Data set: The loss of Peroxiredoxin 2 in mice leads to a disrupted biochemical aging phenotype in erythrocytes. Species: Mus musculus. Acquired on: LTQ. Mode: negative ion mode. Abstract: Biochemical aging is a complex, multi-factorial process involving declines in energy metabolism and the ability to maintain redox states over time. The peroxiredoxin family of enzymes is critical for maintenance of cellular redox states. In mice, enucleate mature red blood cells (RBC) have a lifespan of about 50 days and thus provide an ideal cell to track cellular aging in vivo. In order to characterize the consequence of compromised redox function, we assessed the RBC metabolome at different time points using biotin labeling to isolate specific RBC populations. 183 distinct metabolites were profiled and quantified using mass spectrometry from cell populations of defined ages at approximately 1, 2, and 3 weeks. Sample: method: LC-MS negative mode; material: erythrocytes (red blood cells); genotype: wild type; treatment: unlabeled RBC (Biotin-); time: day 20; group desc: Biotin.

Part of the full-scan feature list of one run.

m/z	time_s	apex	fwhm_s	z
300.5	5	1.0e3	6	-
244.6	7	1.3e3	3	-
120.3	8	2.9e3	5	-
316.3	11	1.3e3	4	-
226.1	11	1.1e3	8	-
294.9	14	9.5e2	4	-
226.1	19	1.1e3	10	-
244.9	20	1.5e3	21	-
222.3	20	2.2e3	5	-
328.9	21	1.1e3	18	-
266.5	21	1.0e3	7	-
246.9	22	1.0e3	3	-
372.7	25	1.0e3	6	-
272.9	26	1.3e3	2	-
244.3	30	1.3e3	5	-
278.4	31	9.5e2	8	-
286.9	32	1.5e3	4	-
350.9	32	1.0e3	8	-
552.9	33	1.1e3	2	-
796.4	33	2.2e3	2	-
343.0	33	1.2e3	4	-
604.8	33	1.5e3	3	-
432.8	34	4.1e3	2	-
483.1	34	1.3e3	3	-
716.4	34	1.1e3	3	-
541.0	34	1.1e3	3	-
371.0	34	8.4e3	2	-
352.9	34	7.2e3	2	-
284.9	34	4.4e3	2	1
376.9	34	4.3e3	2	-
422.1	34	1.9e3	4	-
334.8	34	1.6e3	2	-
190.4	35	4.6e3	3	-
522.0	35	3.8e3	3	-
556.5	35	2.2e3	3	-
636.2	35	1.9e3	2	-
338.1	35	8.7e3	3	-
524.8	35	2.9e3	3	-
300.9	35	1.7e3	2	-
579.1	35	1.2e3	4	-
478.5	36	4.5e3	2	-
445.0	36	3.4e3	2	-
373.0	36	3.1e3	3	-
284.3	36	3.1e3	6	-
257.2	36	2.5e3	5	-
473.0	36	1.5e3	4	-
572.7	36	9.8e2	2	-
380.7	36	1.2e4	3	-
616.6	36	1.1e4	2	-
386.9	36	1.0e4	3	-
134.1	36	7.9e3	5	-
519.0	36	7.3e3	2	-
402.8	36	4.9e3	3	-
748.5	36	4.2e3	3	-
304.2	36	4.0e3	3	-
846.2	36	3.5e3	2	-
446.9	36	3.1e3	3	-
526.1	36	1.9e3	3	-
315.3	36	1.9e3	3	-
910.4	36	1.8e3	4	-
744.3	36	1.6e3	2	-
416.8	36	1.6e3	2	-
534.0	36	1.6e3	2	-
544.8	36	1.6e3	3	-
332.6	36	1.2e3	3	-
383.8	36	1.1e3	2	-
374.7	36	1.1e3	3	-
740.4	36	1.0e3	3	-
552.0	36	1.0e4	4	-
484.7	36	9.1e3	2	-
714.5	36	8.0e3	2	1
812.5	36	7.7e3	3	-
454.1	36	7.6e3	3	-
326.9	36	7.2e3	4	-
176.6	36	7.2e3	2	-
451.8	36	7.0e3	3	-
364.3	36	6.8e3	3	-
684.4	36	6.6e3	1	-
424.7	36	6.5e3	3	1
522.8	36	4.4e3	2	-
660.3	36	3.7e3	2	-
549.0	36	3.5e3	3	-
430.9	36	3.5e3	3	-
626.5	36	3.2e3	2	-
646.8	36	2.8e3	3	-
549.9	36	2.5e3	3	1
576.7	36	2.3e3	2	-
619.5	36	2.2e3	2	-
526.8	36	2.0e3	2	-
693.2	36	1.5e3	2	-
429.0	36	1.3e3	2	-
545.7	36	1.3e3	2	-
778.6	36	1.2e3	3	-
876.9	36	1.1e3	3	-
842.5	36	1.1e3	2	-
782.2	36	9.7e2	2	-
631.7	36	9.5e2	2	1
480.6	36	9.4e2	3	-
528.7	37	4.1e3	2	1
562.5	37	4.1e3	3	-
